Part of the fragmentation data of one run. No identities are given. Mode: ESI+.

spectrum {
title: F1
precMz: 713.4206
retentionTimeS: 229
93.8999 15
123.1154 24
159.0624 19
216.1258 100
217.1279 37
241.1413 16
242.1394 20
245.1461 16
298.2029 34
299.1958 15
299.2469 17
459.2718 16
499.2957 26
522.0616 16
563.8680 17
567.9680 16
711.4197 18
713.4141 81
}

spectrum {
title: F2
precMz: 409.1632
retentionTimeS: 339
95.0843 8
121.1032 9
130.0774 8
145.1000 8
147.1208 9
149.1342 8
179.1446 9
184.0737 7
206.0738 7
231.2159 10
236.9091 9
289.1029 18
341.2502 14
342.2572 9
380.4630 8
380.8159 8
407.2303 9
409.1608 100
}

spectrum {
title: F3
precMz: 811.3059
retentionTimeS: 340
142.8959 23
149.0488 19
184.0721 26
207.9931 16
306.9181 21
351.0360 17
379.9359 18
409.1493 18
410.7237 18
425.1362 100
426.1398 41
427.1341 16
516.9326 19
533.6942 16
535.9422 16
711.4879 18
746.9792 17
796.6600 16
}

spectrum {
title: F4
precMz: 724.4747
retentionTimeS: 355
118.9903 14
124.1186 12
194.1185 13
200.8873 13
241.1099 11
289.8534 9
314.1021 11
359.1416 10
410.3326 10
437.1914 100
438.1952 40
439.1911 22
483.2407 10
488.9338 10
535.1089 10
570.9890 11
617.0702 13
638.9637 10
}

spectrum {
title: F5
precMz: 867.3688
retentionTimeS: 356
151.1407 7
161.0112 8
180.0128 7
242.9190 7
259.1275 9
265.1816 9
295.8952 7
363.1460 7
437.1908 11
438.1902 9
453.1665 100
454.1695 37
455.0435 7
455.1717 8
456.1832 7
632.7081 8
742.9200 7
820.9738 8
}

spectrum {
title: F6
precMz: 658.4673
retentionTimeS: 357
62.0051 7
123.0293 6
190.1235 5
200.9496 5
207.1025 7
226.2450 9
244.1882 5
244.2629 100
244.7694 6
245.2696 35
247.0763 5
314.2293 6
394.2262 6
437.1874 14
438.2094 5
448.0010 5
531.1944 5
534.8476 5
}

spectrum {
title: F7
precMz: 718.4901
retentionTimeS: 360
119.0795 4
136.0414 5
184.0701 6
256.2610 6
304.2844 100
305.2877 25
306.2928 6
344.9066 4
409.1783 5
415.2241 4
437.1899 16
437.2411 4
438.1989 5
496.8343 5
508.9057 5
532.7488 5
577.5239 6
640.0154 4
}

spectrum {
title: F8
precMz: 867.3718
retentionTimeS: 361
437.1935 8
453.1690 100
454.1722 29
455.1673 11
}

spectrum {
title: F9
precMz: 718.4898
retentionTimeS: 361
119.0882 5
184.0680 5
184.9730 6
213.1160 5
256.2667 5
257.2594 5
271.0181 4
304.2841 100
305.2895 22
306.3048 5
398.0801 5
437.1968 13
437.2656 5
438.2000 8
570.9706 5
576.5005 5
591.7524 5
623.1055 5
}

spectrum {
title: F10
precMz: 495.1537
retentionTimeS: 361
133.0623 9
137.1380 8
138.9668 7
185.0109 13
193.0567 10
197.1160 8
203.1110 12
283.1247 10
303.1230 10
320.9675 8
335.2074 9
383.1824 8
437.1947 100
437.2406 9
438.1965 32
439.2072 13
439.3465 7
491.2408 9
}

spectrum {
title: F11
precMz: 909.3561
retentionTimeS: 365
111.0815 4
129.1021 4
415.2199 5
437.1933 100
437.2943 6
438.1992 29
439.2057 8
453.1668 5
491.1332 11
495.1526 26
496.1572 8
497.1431 8
499.1633 22
698.1991 5
}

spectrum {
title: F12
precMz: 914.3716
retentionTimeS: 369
195.2251 8
203.0287 11
251.0508 9
259.0572 10
390.1316 10
436.3093 11
437.1950 100
438.2014 57
439.1974 31
496.1540 11
497.1599 14
498.1496 23
499.1629 84
500.1693 43
501.1749 10
505.1718 9
596.1746 9
701.2114 10
}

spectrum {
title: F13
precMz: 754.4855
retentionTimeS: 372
155.0515 7
158.9696 8
184.0737 12
198.0294 7
219.1564 9
288.1537 7
341.2757 7
437.1916 100
438.1957 27
463.1987 8
514.1114 7
563.4800 9
620.1804 8
623.1236 7
668.4407 7
697.4687 8
708.1932 7
718.9941 8
}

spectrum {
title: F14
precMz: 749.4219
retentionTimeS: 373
103.0727 13
128.9575 9
145.9561 10
184.0762 9
336.1137 10
337.0984 12
337.2445 12
339.3212 12
340.2886 10
361.2810 10
371.2023 10
437.1928 100
438.1953 16
468.7902 12
527.0922 9
552.7586 12
598.0110 12
681.0710 10
}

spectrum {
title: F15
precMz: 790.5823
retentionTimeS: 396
117.0898 16
132.0824 11
135.0021 15
176.1399 12
184.0715 100
184.2245 12
185.0765 14
285.2521 11
294.8532 13
323.1716 13
376.8574 12
433.2378 11
526.1021 14
605.5620 24
606.5472 11
647.6105 13
675.8411 13
787.5118 12
}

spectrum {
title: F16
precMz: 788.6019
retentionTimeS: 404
115.0731 8
133.0873 8
140.0750 8
184.0725 100
185.0728 31
191.0757 7
247.2480 8
267.2609 7
292.2207 8
343.9950 9
381.9727 7
459.2396 9
496.3466 7
606.5541 10
644.1654 8
646.0588 8
654.1531 9
783.3952 8
}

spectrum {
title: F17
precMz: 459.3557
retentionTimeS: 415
115.0766 13
124.8685 9
176.9933 12
177.9970 9
201.0397 12
205.9883 12
247.0232 13
262.9241 11
282.8403 9
341.2039 12
367.3292 10
399.2190 8
417.2315 10
418.2258 13
418.2418 9
419.1910 9
423.1973 9
459.3565 100
}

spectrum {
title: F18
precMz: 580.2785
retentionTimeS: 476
91.0515 30
164.9398 46
249.1553 27
250.0221 27
264.1503 36
288.1302 29
301.2919 29
346.0223 35
356.9378 29
365.3316 28
439.4151 51
461.2715 31
493.0352 28
513.3412 34
537.2499 28
561.2681 60
562.2623 44
580.2751 100
}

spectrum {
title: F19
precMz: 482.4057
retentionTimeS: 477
66.9006 11
89.0595 100
101.0725 14
121.0660 14
132.9109 11
133.0844 83
163.1144 13
172.1136 12
179.1153 14
195.1200 11
239.1451 21
241.2183 12
267.0369 12
283.1748 58
285.1954 16
304.2875 12
341.3029 14
344.2313 15
}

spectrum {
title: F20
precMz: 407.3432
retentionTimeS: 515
89.0605 11
95.0844 6
123.1154 5
141.0107 5
151.0920 6
163.0967 5
163.1449 9
184.0730 26
189.1135 5
195.1197 6
195.1477 6
199.2147 6
204.1351 5
264.2678 10
265.2696 10
267.8594 6
369.3972 6
407.3425 100
}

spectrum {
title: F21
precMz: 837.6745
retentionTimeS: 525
87.9970 10
146.9816 13
184.0723 100
185.0752 20
265.2823 8
271.1652 10
274.9065 8
505.2885 9
556.4198 8
651.5352 8
652.5123 8
652.6494 11
656.6019 8
723.5289 9
777.5533 8
780.5834 9
782.5624 12
837.6797 14
}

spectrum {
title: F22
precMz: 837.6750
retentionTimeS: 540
146.9817 16
152.9546 12
184.0735 100
185.0775 20
551.4924 12
577.5228 17
629.5502 12
652.5936 17
654.6148 18
775.5164 25
776.5972 13
779.6068 13
780.5840 16
781.5652 14
834.6100 12
835.5947 13
835.6677 14
837.6686 27
}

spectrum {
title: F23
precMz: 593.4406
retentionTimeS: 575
111.1274 15
133.0864 67
188.0975 18
200.1300 18
207.0963 15
239.1045 15
243.1451 15
304.8038 15
309.3254 30
310.3110 19
327.3369 40
328.3379 17
411.4202 14
442.2627 15
541.4594 13
590.5612 18
591.3825 100
591.5372 17
}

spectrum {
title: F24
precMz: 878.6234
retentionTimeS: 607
264.2668 100
265.2656 17
268.0062 16
281.9926 16
282.2724 15
284.0004 25
305.9820 45
518.4899 33
520.5007 30
536.5056 83
536.5573 21
537.5032 39
538.5090 17
551.5041 20
564.2657 17
575.5245 19
604.5291 27
698.5694 17
}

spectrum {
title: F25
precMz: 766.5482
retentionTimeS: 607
54.9502 11
87.0414 9
115.0777 12
164.0107 9
184.0739 100
185.1140 10
186.0763 14
264.2480 11
276.2141 9
334.1656 15
341.3036 24
465.4193 11
624.5021 12
625.5244 13
627.5278 14
710.5041 13
723.4897 17
764.6011 11
}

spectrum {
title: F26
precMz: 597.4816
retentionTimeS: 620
75.9602 7
151.0832 9
167.0347 8
179.0710 27
190.1221 7
192.1315 11
207.0664 39
208.0674 8
218.1187 11
223.1620 8
225.0756 100
236.1337 10
262.1053 11
264.1224 50
281.1344 18
299.1449 7
310.3096 10
311.3051 11
}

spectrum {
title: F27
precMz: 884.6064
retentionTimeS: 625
111.1191 4
115.0701 4
184.0757 4
283.0172 4
305.9823 12
316.8490 4
334.8683 4
405.1945 4
465.3358 4
603.5266 5
658.6295 3
842.2816 3
881.4769 4
881.7330 6
881.8097 3
882.3292 3
882.4711 4
884.6066 100
}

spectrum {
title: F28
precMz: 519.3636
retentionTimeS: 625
95.0823 11
98.0692 17
103.0585 16
111.0751 15
120.0810 31
150.1014 13
166.0876 25
234.0992 10
251.0490 12
307.1069 16
308.1167 11
351.1809 11
363.1685 25
364.1682 16
407.2378 29
408.2444 20
419.2271 11
519.3629 100
}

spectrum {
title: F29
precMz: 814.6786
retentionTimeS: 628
65.9673 12
86.0979 10
165.0216 10
184.0738 100
185.0757 13
186.0731 13
229.1410 10
252.2673 14
264.2698 79
265.2697 11
323.1153 18
341.1218 12
370.3622 14
605.5425 13
616.6036 26
617.6152 16
619.6196 10
634.6063 26
}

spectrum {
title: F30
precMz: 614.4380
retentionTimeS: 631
109.0980 15
120.0816 16
165.1621 13
227.2043 19
239.0905 13
277.1227 14
282.2809 23
283.2755 15
289.1605 14
295.2225 19
310.3054 14
311.3150 36
339.2885 28
391.1773 15
426.2906 14
467.3715 18
502.3109 52
614.4398 100
}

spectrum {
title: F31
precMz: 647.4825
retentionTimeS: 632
89.0596 9
133.0831 10
153.0559 9
157.1207 9
209.0786 10
252.2688 15
264.2670 26
265.2720 9
265.3023 10
335.2166 19
371.7512 10
389.2302 10
391.2368 16
537.3248 9
569.1014 9
644.4899 11
645.4718 19
647.4832 100
}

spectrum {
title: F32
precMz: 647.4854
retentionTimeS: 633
133.0600 26
163.1469 24
223.1030 23
244.0268 25
264.2701 100
264.3185 24
265.2696 39
280.2667 25
335.2246 38
415.4268 28
535.3254 33
559.2748 26
608.4012 24
616.5086 24
617.6937 26
624.2523 26
632.6343 28
645.4725 48
}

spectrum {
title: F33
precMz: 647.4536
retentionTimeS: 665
133.0899 8
135.0810 8
171.1372 8
213.0765 25
214.0817 10
236.0687 10
252.2668 21
255.0760 9
262.2525 12
264.2667 37
265.2705 18
282.2798 12
441.2997 16
535.3265 22
536.3311 19
645.5421 11
645.6204 9
647.4546 100
}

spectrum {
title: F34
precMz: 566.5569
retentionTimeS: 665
252.2691 15
255.1659 6
264.2686 100
265.2742 32
266.2711 7
281.2958 26
282.2808 48
283.2827 26
284.2974 6
292.2986 8
299.3045 11
300.3071 8
309.3297 13
310.3117 54
311.3148 18
327.3355 15
510.5712 8
564.5197 9
}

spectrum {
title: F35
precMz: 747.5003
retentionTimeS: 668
184.0736 5
203.1250 6
251.0927 17
252.0939 10
269.1028 6
603.5329 9
604.5442 9
687.4790 7
709.3803 100
710.3844 29
711.3748 16
744.5405 5
747.5059 26
}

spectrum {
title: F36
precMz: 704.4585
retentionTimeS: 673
87.0419 12
111.1192 13
119.0863 20
124.9995 11
136.1178 14
184.0734 100
254.9686 13
264.2956 13
272.3251 13
295.1846 11
299.3110 12
391.1101 14
425.1253 13
546.3604 17
590.5627 12
659.5689 12
701.5223 12
704.4597 62
}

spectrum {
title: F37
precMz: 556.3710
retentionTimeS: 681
99.1155 78
113.1295 77
133.0851 83
134.0892 70
161.0897 70
163.0357 73
249.1617 82
254.2868 79
255.1211 78
261.1349 73
299.3043 78
311.2482 100
311.2973 82
387.9834 83
388.2575 78
474.4545 88
513.4018 86
514.4106 74
}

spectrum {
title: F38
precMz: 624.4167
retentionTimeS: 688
168.0430 8
264.2685 24
265.2713 9
277.2145 8
313.2783 8
351.3109 8
383.1409 9
439.1989 30
440.2022 15
495.2678 100
495.3172 8
496.2699 26
497.2647 13
551.3292 43
552.3295 26
553.3291 12
607.3873 19
608.3951 8
}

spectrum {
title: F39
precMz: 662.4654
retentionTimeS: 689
80.9495 35
81.0640 41
155.0314 29
185.1536 29
225.0763 42
250.2007 27
302.0197 27
331.2437 27
391.9550 27
437.2060 29
489.3165 30
495.2900 31
549.3331 27
551.3576 35
597.3732 29
624.5483 30
659.5020 32
662.4568 100
}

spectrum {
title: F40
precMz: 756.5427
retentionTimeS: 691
87.0452 4
98.9868 4
124.9995 6
146.9820 9
184.0738 100
185.0753 5
195.0007 7
274.1404 6
302.1337 6
320.1463 7
463.3956 4
573.4888 6
696.5191 4
697.4877 5
711.3856 7
712.3755 5
756.5397 45
}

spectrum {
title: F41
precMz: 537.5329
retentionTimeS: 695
114.8568 13
131.1062 15
152.0142 13
196.1342 13
250.2605 14
256.2616 21
264.2686 17
281.0480 18
281.2969 20
282.1012 13
282.2786 100
283.2794 56
284.2805 16
299.0621 15
299.3043 34
326.9576 19
326.9883 20
410.2394 14
}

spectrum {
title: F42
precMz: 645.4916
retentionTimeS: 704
87.0411 14
121.9775 14
158.1311 13
190.0164 15
203.1307 14
241.2088 14
252.2761 14
261.1926 15
263.2527 15
264.2651 26
280.2584 13
369.7943 13
461.3524 15
545.3710 13
576.4989 16
608.4173 100
609.4299 19
643.4894 15
}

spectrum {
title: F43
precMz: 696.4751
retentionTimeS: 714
87.0448 18
222.1859 10
308.2493 14
419.2594 12
455.2031 10
476.3013 12
494.9563 12
511.2603 45
512.2568 35
567.3203 70
568.3223 19
569.3246 11
578.5244 11
597.4872 10
623.3842 100
624.3885 54
645.3647 11
694.6337 18
}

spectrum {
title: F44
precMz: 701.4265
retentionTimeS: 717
117.0873 14
119.0898 13
121.1049 15
149.1114 12
184.0737 50
200.1211 14
206.8871 12
218.2179 13
226.0542 12
264.2689 13
271.2460 12
332.1665 15
576.4886 20
625.3846 13
631.5151 19
645.3671 100
646.3666 78
647.3765 20
}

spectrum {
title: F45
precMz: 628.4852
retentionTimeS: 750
122.9825 9
175.1259 9
226.9487 8
291.0009 7
313.2737 16
323.0276 8
329.2814 9
337.2760 7
356.2981 7
397.0396 7
415.2504 8
444.3877 7
514.6549 7
560.5015 100
560.6402 7
561.5034 30
562.5067 8
575.4964 12
}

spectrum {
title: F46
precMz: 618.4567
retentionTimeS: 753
125.1411 11
131.0330 9
147.0598 10
181.9589 9
184.8988 9
196.1113 9
202.1591 10
243.0977 8
284.2948 8
423.2643 8
424.9879 9
467.9661 10
556.9702 8
560.4991 100
561.5098 21
615.5746 10
616.5797 9
616.6262 9
}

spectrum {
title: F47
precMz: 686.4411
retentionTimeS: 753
111.1228 12
115.0739 14
133.0867 11
165.1662 11
211.0592 12
242.2894 12
282.2639 13
331.2427 13
360.2183 11
439.3520 12
533.3239 11
557.5239 12
560.4998 100
561.4990 36
562.4986 13
576.5142 11
684.5826 13
686.4321 16
}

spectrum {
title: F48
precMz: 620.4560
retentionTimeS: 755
76.8897 15
80.9441 10
226.9548 10
234.2234 11
262.2596 12
264.2657 9
265.2782 9
336.2623 10
481.5150 10
486.0842 12
560.4977 100
560.5782 12
561.5063 44
562.4968 10
617.3965 15
617.6035 15
618.5116 18
618.5865 14
}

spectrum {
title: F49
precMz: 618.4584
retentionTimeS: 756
80.9469 27
82.9434 14
113.0573 11
125.0948 12
175.1306 20
177.0536 12
229.1555 11
264.2719 16
284.0678 10
306.8233 15
354.3690 13
376.3400 12
435.1260 10
560.5036 100
561.5039 24
562.5110 25
615.5774 33
616.5810 26
}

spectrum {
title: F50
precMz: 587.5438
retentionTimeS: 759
111.0473 13
125.0187 14
158.9662 15
185.0366 15
195.1213 14
281.2793 15
301.1657 17
301.2106 15
344.8083 12
350.3711 13
411.3780 16
436.3276 13
437.1917 13
441.3080 12
451.0240 13
465.0247 13
552.5124 13
587.5391 100
}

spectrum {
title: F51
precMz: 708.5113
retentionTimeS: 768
183.1305 11
184.0840 13
276.8671 14
439.3993 11
495.2635 52
496.2761 23
551.3295 59
552.3292 57
591.4969 17
607.3910 100
608.3984 24
609.3986 19
639.4937 27
663.4547 66
664.4575 40
665.4514 12
703.5655 14
705.4476 14
}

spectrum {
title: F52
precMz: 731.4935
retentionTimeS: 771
87.0418 7
89.0656 7
156.1924 8
157.1251 6
184.0749 35
191.1333 7
273.1494 6
338.2788 6
551.3234 6
560.9119 7
566.1973 6
589.5590 7
670.6637 7
674.5922 8
686.4402 94
687.4430 100
688.4514 20
698.4359 7
}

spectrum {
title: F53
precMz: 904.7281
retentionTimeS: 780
48.0449 17
87.0484 16
88.0472 16
99.0797 16
127.0457 17
203.1277 16
205.1386 17
216.9196 19
233.1741 16
239.1199 19
242.2845 100
243.2848 23
243.9455 16
247.1660 23
606.4939 21
607.4262 22
663.4565 18
783.5860 17
}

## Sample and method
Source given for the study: Homo sapiens
Instrument: maXis
Preparation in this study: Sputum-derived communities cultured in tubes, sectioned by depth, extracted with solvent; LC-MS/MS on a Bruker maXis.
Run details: material: sputum culture section; treatment: untreated
Dataset: 3D WinCF Tubes
MassIVE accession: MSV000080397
